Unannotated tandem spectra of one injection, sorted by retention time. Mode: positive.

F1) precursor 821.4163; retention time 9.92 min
146.978 (9)
157.085 (9)
158.116 (4)
159.105 (3)
184.067 (5)
463.208 (4)
640.586 (3)
685.191 (3)
685.300 (13)
685.437 (100)
686.437 (64)
687.379 (5)
687.456 (14)
752.528 (6)

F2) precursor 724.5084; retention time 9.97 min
588.532 (76)
589.535 (28)
590.535 (5)
685.434 (100)
686.439 (34)
687.439 (6)

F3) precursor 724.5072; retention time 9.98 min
588.531 (79)
589.536 (30)
590.539 (6)
685.304 (6)
685.435 (100)
686.437 (32)
687.440 (5)

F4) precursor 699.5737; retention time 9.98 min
134.996 (2)
169.996 (1)
184.064 (1)
226.954 (2)
295.229 (1)
331.180 (1)
494.282 (2)
495.290 (1)
560.461 (1)
560.508 (1)
588.540 (2)
697.503 (1)
697.555 (1)
699.574 (100)

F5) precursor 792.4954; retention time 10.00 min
146.979 (8)
158.963 (100)
184.072 (45)
185.070 (7)
226.888 (5)
226.951 (70)
495.268 (6)
588.446 (5)
588.531 (30)
589.539 (17)
590.551 (6)
607.469 (11)
608.466 (6)
790.515 (4)

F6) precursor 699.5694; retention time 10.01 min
133.987 (1)
135.004 (4)
158.967 (3)
184.076 (3)
226.948 (7)
494.260 (1)
494.293 (1)
495.286 (1)
510.301 (2)
562.481 (1)
576.507 (1)
588.535 (1)
697.531 (1)
699.575 (100)

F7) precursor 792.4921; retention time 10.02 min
135.001 (13)
146.978 (21)
158.963 (100)
184.072 (94)
185.078 (8)
226.904 (9)
226.951 (82)
542.486 (12)
588.531 (36)
589.523 (19)
607.470 (7)
725.549 (9)
731.450 (7)
790.542 (12)

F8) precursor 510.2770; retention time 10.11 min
134.998 (3)
142.935 (4)
158.972 (4)
250.938 (3)
283.257 (3)
310.341 (3)
333.101 (3)
380.347 (3)
508.580 (5)
510.277 (100)

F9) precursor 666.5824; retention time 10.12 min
134.997 (7)
158.966 (7)
200.956 (6)
216.927 (5)
226.948 (7)
270.983 (9)
283.254 (11)
311.292 (25)
312.292 (5)
495.262 (5)
510.279 (5)
602.507 (8)
626.567 (4)
666.581 (100)

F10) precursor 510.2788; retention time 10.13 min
134.999 (6)
217.077 (4)
218.188 (3)
256.267 (4)
310.092 (3)
508.360 (4)
508.574 (5)
510.280 (100)

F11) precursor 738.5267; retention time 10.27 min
135.002 (18)
158.964 (15)
184.069 (32)
226.952 (20)
270.973 (20)
557.455 (8)
602.501 (21)
602.549 (100)
603.551 (47)
604.519 (13)
605.483 (7)
667.584 (13)
691.494 (7)
692.506 (7)

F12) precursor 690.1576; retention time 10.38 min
167.050 (71)
216.924 (52)
226.954 (85)
239.096 (87)
241.094 (58)
299.064 (43)
300.046 (43)
360.024 (45)
361.028 (100)
362.024 (64)
363.018 (66)
431.080 (68)
510.237 (43)
510.290 (81)

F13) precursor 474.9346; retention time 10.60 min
118.962 (7)
134.014 (5)
135.003 (100)
162.018 (5)
200.953 (6)
202.991 (5)
204.061 (7)
213.012 (6)
270.976 (20)
300.937 (5)
472.291 (20)
473.273 (6)

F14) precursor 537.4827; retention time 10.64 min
200.941 (3)
266.294 (2)
282.283 (2)
296.284 (2)
310.329 (2)
535.248 (6)
537.482 (100)

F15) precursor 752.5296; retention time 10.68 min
146.981 (11)
184.070 (28)
569.461 (8)
616.420 (7)
616.562 (100)
617.559 (51)
618.568 (16)
709.264 (6)
709.380 (66)
710.380 (42)
711.378 (35)
712.317 (11)
712.381 (25)
713.378 (6)

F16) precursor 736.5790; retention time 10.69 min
668.413 (4)
668.590 (100)
669.463 (3)
669.592 (47)
670.595 (11)
671.601 (2)

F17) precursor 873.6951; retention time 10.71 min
146.979 (7)
158.962 (64)
226.950 (74)
227.953 (4)
603.541 (5)
625.520 (3)
668.344 (3)
668.592 (18)
669.591 (11)
670.600 (3)
808.566 (5)
869.673 (8)
870.672 (5)
873.694 (100)

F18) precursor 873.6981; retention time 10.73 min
146.981 (7)
158.962 (58)
226.918 (5)
226.951 (49)
625.516 (5)
668.539 (6)
668.590 (15)
669.605 (10)
670.597 (4)
802.537 (3)
808.565 (8)
869.674 (4)
870.676 (5)
873.700 (100)

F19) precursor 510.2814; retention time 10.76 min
95.086 (3)
158.954 (3)
172.038 (3)
205.096 (3)
463.197 (3)
508.290 (3)
508.477 (3)
510.280 (100)

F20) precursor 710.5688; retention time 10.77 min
135.007 (2)
158.963 (5)
184.077 (4)
226.951 (3)
373.235 (2)
510.284 (10)
642.371 (3)
642.447 (8)
642.584 (100)
643.405 (3)
643.585 (55)
644.598 (10)

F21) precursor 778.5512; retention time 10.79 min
146.980 (41)
184.073 (47)
226.954 (7)
510.273 (10)
573.486 (11)
595.456 (14)
642.495 (12)
642.578 (100)
643.579 (53)
644.563 (6)
644.593 (7)
719.457 (8)
723.498 (5)
778.545 (10)

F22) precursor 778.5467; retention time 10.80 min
146.980 (65)
184.072 (48)
510.275 (8)
573.483 (14)
574.491 (9)
595.475 (21)
596.474 (14)
599.509 (10)
642.473 (9)
642.582 (100)
643.585 (42)
644.560 (13)
719.457 (17)
778.537 (15)

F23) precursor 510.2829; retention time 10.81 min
115.968 (3)
134.998 (4)
215.065 (3)
228.224 (3)
236.988 (3)
256.257 (6)
510.280 (100)

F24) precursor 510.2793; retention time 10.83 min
134.998 (3)
185.073 (3)
256.263 (3)
311.131 (3)
508.541 (3)
508.575 (3)
510.275 (100)

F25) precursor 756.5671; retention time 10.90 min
146.979 (5)
184.017 (3)
184.071 (100)
185.076 (6)
226.947 (5)
510.283 (5)
511.277 (2)
686.602 (3)
688.477 (5)
688.611 (42)
689.509 (3)
689.620 (22)
690.616 (9)
692.604 (4)

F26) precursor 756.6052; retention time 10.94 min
146.977 (5)
184.072 (100)
185.078 (4)
226.955 (2)
510.289 (3)
619.532 (5)
686.589 (3)
687.639 (2)
688.456 (5)
688.623 (59)
689.620 (35)
690.621 (8)
691.507 (3)
692.610 (3)

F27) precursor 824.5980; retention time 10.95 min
135.009 (7)
146.979 (21)
158.960 (7)
184.071 (17)
226.952 (14)
570.435 (5)
639.525 (7)
645.487 (10)
686.613 (8)
688.468 (6)
688.618 (100)
689.626 (41)
690.626 (11)
692.577 (8)

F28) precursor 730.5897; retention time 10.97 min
107.942 (3)
184.071 (56)
660.579 (5)
661.538 (3)
661.590 (4)
662.382 (3)
662.427 (6)
662.605 (100)
663.458 (6)
663.545 (10)
663.598 (45)
664.567 (4)
664.616 (13)
686.417 (3)

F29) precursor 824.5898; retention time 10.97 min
146.975 (22)
184.074 (19)
226.953 (10)
328.936 (6)
352.894 (9)
510.238 (10)
645.490 (9)
688.570 (35)
688.619 (100)
689.624 (41)
690.281 (8)
690.615 (21)
692.596 (13)
693.452 (7)

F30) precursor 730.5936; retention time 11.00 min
135.007 (4)
184.074 (43)
226.951 (5)
256.970 (4)
510.278 (6)
660.513 (3)
660.585 (10)
662.410 (5)
662.604 (100)
663.604 (41)
664.563 (4)
664.614 (9)
665.624 (4)
686.446 (6)

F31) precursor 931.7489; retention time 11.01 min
146.981 (5)
158.961 (19)
226.950 (61)
294.939 (5)
613.518 (5)
656.565 (9)
662.609 (10)
663.597 (5)
737.460 (3)
737.499 (4)
796.605 (4)
866.718 (3)
868.717 (4)
931.739 (100)

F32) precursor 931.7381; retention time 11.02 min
146.977 (5)
158.961 (23)
226.950 (57)
294.936 (12)
450.966 (3)
613.536 (3)
656.599 (8)
657.550 (3)
657.591 (6)
662.610 (8)
797.582 (4)
868.599 (4)
868.692 (5)
931.743 (100)

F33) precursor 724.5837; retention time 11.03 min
135.000 (7)
226.950 (6)
315.000 (7)
542.485 (5)
656.450 (8)
656.593 (100)
657.591 (70)
658.567 (12)
658.605 (14)
666.438 (5)
666.471 (5)
668.508 (5)
685.427 (13)
686.435 (10)

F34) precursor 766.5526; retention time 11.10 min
135.003 (4)
146.972 (3)
176.063 (4)
184.069 (27)
185.070 (3)
226.949 (18)
494.228 (5)
494.295 (4)
495.291 (3)
630.581 (100)
631.441 (6)
631.581 (43)
632.510 (3)
632.596 (12)

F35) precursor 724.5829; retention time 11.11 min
177.014 (4)
247.008 (6)
315.003 (10)
543.480 (5)
656.358 (5)
656.409 (7)
656.594 (100)
657.411 (4)
657.591 (44)
658.518 (4)
658.604 (17)
685.424 (11)
686.435 (6)
721.624 (4)

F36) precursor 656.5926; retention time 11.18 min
95.088 (1)
109.099 (1)
123.108 (1)
134.999 (3)
270.953 (1)
350.307 (1)
362.323 (1)
363.309 (1)
451.205 (1)
596.550 (2)
597.537 (1)
638.586 (1)
654.596 (1)
656.592 (100)

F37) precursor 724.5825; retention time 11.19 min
134.999 (4)
656.593 (100)
657.475 (5)
657.596 (48)
658.604 (14)
685.414 (3)
685.446 (5)

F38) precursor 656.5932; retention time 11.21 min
134.998 (2)
158.950 (1)
226.949 (1)
247.019 (1)
314.988 (1)
336.298 (1)
350.321 (1)
362.313 (1)
386.968 (1)
408.219 (1)
596.549 (1)
597.490 (1)
653.616 (1)
656.592 (100)

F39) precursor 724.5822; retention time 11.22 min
542.480 (4)
656.426 (3)
656.594 (100)
657.599 (50)
658.596 (12)
685.440 (4)

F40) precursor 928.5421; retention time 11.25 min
146.981 (5)
158.960 (29)
226.950 (100)
227.953 (6)
294.928 (12)
314.985 (4)
315.009 (5)
315.992 (4)
656.547 (4)
656.602 (15)
657.596 (9)
658.604 (4)
860.613 (7)
864.725 (4)

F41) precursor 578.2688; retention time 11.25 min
135.004 (7)
158.966 (13)
226.956 (5)
372.114 (6)
510.204 (27)
510.277 (100)
511.178 (7)
511.281 (18)
512.291 (8)
575.477 (6)
575.533 (7)

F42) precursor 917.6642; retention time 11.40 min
146.982 (50)
158.961 (32)
226.952 (100)
270.976 (13)
477.252 (17)
493.296 (16)
510.282 (28)
545.299 (13)
599.508 (16)
645.598 (17)
723.489 (13)
778.490 (17)
782.570 (29)
899.643 (19)

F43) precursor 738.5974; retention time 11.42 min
135.001 (2)
146.982 (4)
184.068 (5)
227.930 (2)
327.221 (2)
535.476 (2)
670.419 (4)
670.611 (100)
671.509 (6)
671.611 (47)
672.619 (13)
673.610 (2)
693.503 (2)
736.607 (3)

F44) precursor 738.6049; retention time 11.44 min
184.070 (3)
670.408 (4)
670.614 (100)
671.614 (48)
672.548 (2)
672.619 (14)
673.611 (5)

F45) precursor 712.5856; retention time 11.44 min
138.133 (3)
226.945 (3)
270.981 (3)
437.163 (3)
510.280 (32)
511.280 (7)
512.260 (3)
644.389 (4)
644.597 (100)
645.397 (5)
645.599 (55)
646.537 (5)
646.600 (18)
647.262 (4)

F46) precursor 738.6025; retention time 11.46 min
670.404 (3)
670.500 (8)
670.612 (100)
671.616 (49)
672.622 (14)

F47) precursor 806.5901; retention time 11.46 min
146.982 (15)
184.072 (14)
605.560 (2)
621.501 (3)
623.508 (2)
625.519 (7)
626.519 (2)
627.521 (3)
670.446 (6)
670.613 (100)
671.436 (2)
671.617 (39)
672.613 (10)
749.509 (3)

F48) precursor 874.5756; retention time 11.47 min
146.983 (19)
158.963 (100)
226.952 (87)
251.000 (3)
625.500 (3)
670.614 (39)
671.524 (3)
671.615 (24)
672.620 (7)
745.466 (5)
749.504 (5)
808.556 (5)
808.594 (6)
810.588 (4)

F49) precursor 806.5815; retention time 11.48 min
146.981 (10)
184.030 (2)
184.072 (17)
603.537 (2)
621.477 (2)
625.519 (3)
670.607 (100)
671.483 (4)
671.611 (46)
672.614 (11)
749.492 (4)

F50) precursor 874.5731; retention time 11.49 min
146.983 (11)
158.924 (7)
158.964 (96)
159.966 (4)
226.896 (5)
226.950 (100)
670.481 (4)
670.612 (35)
671.550 (5)
671.614 (22)
672.612 (5)
808.581 (6)
809.609 (6)
810.607 (4)

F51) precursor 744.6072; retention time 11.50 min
95.069 (3)
135.001 (8)
184.067 (7)
461.221 (3)
672.614 (10)
673.590 (6)
673.633 (8)
674.587 (4)
674.623 (5)
676.466 (4)
676.620 (100)
677.464 (5)
677.622 (49)
678.617 (16)

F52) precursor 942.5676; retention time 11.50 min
158.963 (38)
226.950 (100)
294.937 (12)
606.560 (3)
625.524 (3)
670.487 (3)
670.533 (3)
670.599 (12)
671.578 (5)
671.627 (11)
749.532 (3)
804.521 (4)
808.582 (5)
810.599 (4)

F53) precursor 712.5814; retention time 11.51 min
510.246 (2)
510.286 (3)
644.590 (100)
645.595 (47)
646.600 (13)
647.585 (3)

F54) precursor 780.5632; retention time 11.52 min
146.980 (30)
184.072 (13)
573.482 (7)
577.506 (5)
595.451 (8)
599.508 (4)
644.440 (6)
644.591 (100)
645.596 (40)
646.595 (8)
719.461 (5)
721.460 (4)
723.499 (6)
778.536 (9)

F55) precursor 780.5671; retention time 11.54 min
146.979 (22)
184.073 (15)
573.499 (3)
577.504 (3)
595.477 (7)
596.473 (4)
599.491 (4)
644.420 (4)
644.591 (100)
645.598 (55)
646.593 (10)
719.461 (5)
720.429 (2)
778.530 (6)

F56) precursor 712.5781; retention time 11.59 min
510.274 (2)
644.589 (100)
645.593 (44)
646.601 (14)

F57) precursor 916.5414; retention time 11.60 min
146.982 (5)
158.962 (32)
226.901 (5)
226.951 (100)
294.904 (4)
294.938 (11)
409.165 (4)
409.201 (4)
644.563 (8)
644.600 (13)
645.549 (4)
645.589 (5)
778.522 (4)
782.585 (4)

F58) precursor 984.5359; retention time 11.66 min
146.981 (6)
158.963 (36)
226.950 (100)
227.951 (5)
270.974 (7)
294.934 (13)
362.928 (8)
644.243 (4)
644.580 (11)
645.605 (6)
719.471 (4)
778.523 (9)
780.551 (4)
782.534 (4)

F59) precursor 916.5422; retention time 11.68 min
135.001 (5)
146.980 (11)
158.961 (26)
226.950 (100)
294.907 (5)
294.937 (11)
510.274 (4)
644.594 (15)
645.594 (7)
719.466 (4)
721.457 (4)
778.526 (8)
779.534 (7)
782.581 (6)

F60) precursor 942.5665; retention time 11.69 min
146.981 (7)
158.937 (6)
158.962 (28)
226.949 (100)
227.956 (6)
228.950 (3)
270.972 (3)
294.939 (11)
298.024 (2)
670.611 (15)
671.622 (6)
808.576 (5)
809.542 (2)
810.588 (4)

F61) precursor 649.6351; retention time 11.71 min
250.252 (10)
252.268 (6)
262.181 (5)
262.253 (100)
263.253 (23)
264.270 (54)
265.270 (7)
280.265 (14)
281.263 (4)
282.278 (11)
510.273 (10)
511.290 (6)
630.606 (4)
646.602 (14)

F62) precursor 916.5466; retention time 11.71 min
146.977 (15)
158.966 (38)
226.954 (100)
294.935 (7)
341.131 (10)
510.276 (9)
595.470 (16)
644.602 (13)
645.586 (6)
719.458 (8)
778.471 (7)
778.542 (10)
780.546 (7)
782.573 (11)

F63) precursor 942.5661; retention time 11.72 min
146.983 (5)
158.923 (3)
158.960 (25)
226.950 (100)
227.955 (5)
294.940 (9)
626.527 (2)
670.513 (2)
670.616 (16)
671.608 (9)
672.615 (2)
745.503 (2)
804.558 (4)
808.591 (4)

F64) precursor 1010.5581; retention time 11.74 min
146.977 (2)
158.965 (28)
226.951 (100)
294.936 (12)
362.931 (4)
670.614 (11)
671.588 (3)
740.537 (2)
804.513 (2)
804.551 (4)
808.587 (7)
810.602 (4)
811.601 (2)

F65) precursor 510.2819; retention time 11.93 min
107.969 (3)
329.229 (3)
508.333 (4)
510.279 (100)

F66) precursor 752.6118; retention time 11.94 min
125.001 (9)
146.982 (22)
184.072 (80)
226.948 (11)
547.462 (10)
569.449 (13)
570.416 (7)
570.458 (11)
684.627 (100)
685.603 (35)
685.630 (46)
686.452 (8)
686.630 (11)
693.458 (6)

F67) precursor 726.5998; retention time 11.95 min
176.069 (3)
184.069 (5)
247.023 (3)
270.984 (3)
316.021 (4)
542.492 (3)
658.442 (6)
658.610 (100)
659.466 (5)
659.615 (47)
660.619 (18)
666.483 (3)
685.431 (13)
686.428 (6)

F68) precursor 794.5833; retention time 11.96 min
135.003 (5)
146.983 (12)
184.070 (24)
270.976 (3)
315.008 (3)
591.531 (6)
658.456 (5)
658.476 (6)
658.611 (100)
659.552 (12)
659.612 (60)
660.611 (10)
661.621 (3)
725.563 (3)

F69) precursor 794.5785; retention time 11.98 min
146.982 (7)
184.073 (11)
226.949 (3)
511.288 (3)
542.260 (4)
613.527 (3)
614.516 (3)
658.455 (4)
658.608 (100)
659.454 (3)
659.517 (5)
659.611 (51)
660.610 (8)
737.500 (3)

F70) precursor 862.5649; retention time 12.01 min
146.979 (12)
158.962 (94)
200.954 (7)
226.950 (100)
227.957 (9)
270.976 (7)
658.449 (6)
658.617 (27)
659.619 (14)
660.597 (8)
792.550 (7)
796.563 (12)
798.468 (6)
801.517 (9)

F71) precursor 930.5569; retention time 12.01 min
158.962 (25)
226.874 (3)
226.949 (100)
227.954 (4)
270.980 (3)
286.996 (4)
294.932 (15)
658.602 (15)
659.603 (8)
677.493 (3)
796.491 (3)
796.596 (5)
801.528 (3)
860.549 (4)

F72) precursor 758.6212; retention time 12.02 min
125.000 (2)
146.978 (4)
184.071 (100)
185.075 (7)
510.279 (3)
688.616 (3)
690.505 (2)
690.640 (30)
691.535 (2)
691.635 (15)
692.626 (6)

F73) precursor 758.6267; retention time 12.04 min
146.981 (3)
184.012 (3)
184.071 (100)
185.070 (7)
226.947 (2)
510.277 (3)
688.628 (2)
690.464 (3)
690.628 (43)
691.635 (23)
692.625 (5)
756.557 (3)

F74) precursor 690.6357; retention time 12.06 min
226.953 (4)
255.092 (4)
290.971 (6)
309.253 (5)
323.272 (4)
510.271 (17)
687.439 (4)
688.480 (4)
688.630 (13)
690.635 (100)

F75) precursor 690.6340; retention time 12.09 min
158.963 (5)
184.074 (7)
216.922 (8)
226.932 (4)
324.318 (3)
343.240 (3)
510.254 (5)
511.287 (5)
688.620 (7)
690.635 (100)

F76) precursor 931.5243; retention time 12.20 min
226.950 (5)
283.014 (5)
286.988 (100)
287.992 (6)
288.993 (2)
305.002 (8)
485.204 (2)
931.525 (39)

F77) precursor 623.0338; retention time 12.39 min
289.943 (7)
331.950 (9)
351.960 (10)
391.977 (7)
393.970 (24)
413.980 (14)
415.972 (13)
455.985 (16)
475.993 (21)
477.991 (28)
540.007 (100)
541.002 (10)
558.021 (32)
623.032 (80)

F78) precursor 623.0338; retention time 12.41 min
125.990 (11)
289.943 (11)
331.952 (19)
351.956 (11)
393.971 (28)
413.977 (21)
415.971 (20)
455.986 (21)
475.991 (30)
477.993 (46)
540.006 (100)
541.008 (14)
558.015 (32)
623.034 (92)

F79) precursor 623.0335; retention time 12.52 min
289.945 (7)
331.952 (14)
353.950 (6)
393.971 (23)
413.975 (12)
415.974 (13)
455.985 (17)
457.978 (6)
475.994 (21)
477.991 (37)
540.008 (95)
541.009 (11)
558.018 (33)
623.034 (100)

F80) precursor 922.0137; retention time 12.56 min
301.115 (4)
301.139 (7)
302.125 (3)
303.190 (3)
581.170 (3)
620.285 (3)
622.024 (4)
677.926 (3)
677.967 (3)
721.960 (2)
769.187 (3)
772.198 (4)
789.991 (4)
922.017 (100)

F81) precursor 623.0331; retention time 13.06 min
289.942 (9)
331.954 (11)
351.959 (10)
393.969 (22)
413.978 (15)
415.974 (16)
455.989 (20)
457.987 (7)
475.993 (22)
477.989 (40)
540.006 (100)
541.007 (11)
558.015 (30)
623.033 (94)

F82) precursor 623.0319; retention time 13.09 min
289.943 (8)
331.953 (10)
351.962 (10)
393.970 (22)
413.976 (16)
415.975 (17)
455.988 (19)
457.986 (7)
475.993 (26)
477.988 (37)
540.007 (100)
541.008 (12)
558.016 (31)
623.032 (91)

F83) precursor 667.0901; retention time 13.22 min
191.023 (3)
331.969 (3)
358.844 (3)
392.962 (3)
415.972 (4)
477.961 (4)
539.946 (4)
540.009 (14)
557.983 (4)
622.030 (100)
623.026 (16)
624.013 (3)

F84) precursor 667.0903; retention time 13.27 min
284.010 (3)
331.954 (3)
378.911 (3)
475.995 (3)
477.987 (5)
504.894 (3)
539.956 (3)
540.004 (11)
540.994 (3)
558.018 (4)
622.028 (100)
622.922 (3)
623.040 (13)
624.035 (6)

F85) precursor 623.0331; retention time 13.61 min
289.943 (9)
331.952 (12)
351.956 (8)
393.970 (27)
413.976 (15)
415.972 (14)
455.988 (23)
457.982 (8)
475.991 (26)
477.989 (44)
540.006 (100)
541.010 (10)
558.017 (37)
623.032 (93)

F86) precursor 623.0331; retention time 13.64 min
289.943 (8)
331.953 (13)
351.957 (10)
393.969 (23)
413.978 (15)
415.969 (14)
455.986 (19)
457.986 (6)
475.992 (23)
477.989 (40)
540.006 (100)
541.009 (11)
558.018 (35)
623.032 (91)

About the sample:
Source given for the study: animalia
Acquired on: maXis
Preparation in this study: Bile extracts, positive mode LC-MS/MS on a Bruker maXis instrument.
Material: bile
Method: positive mode LC-MS/MS, maXis
Study: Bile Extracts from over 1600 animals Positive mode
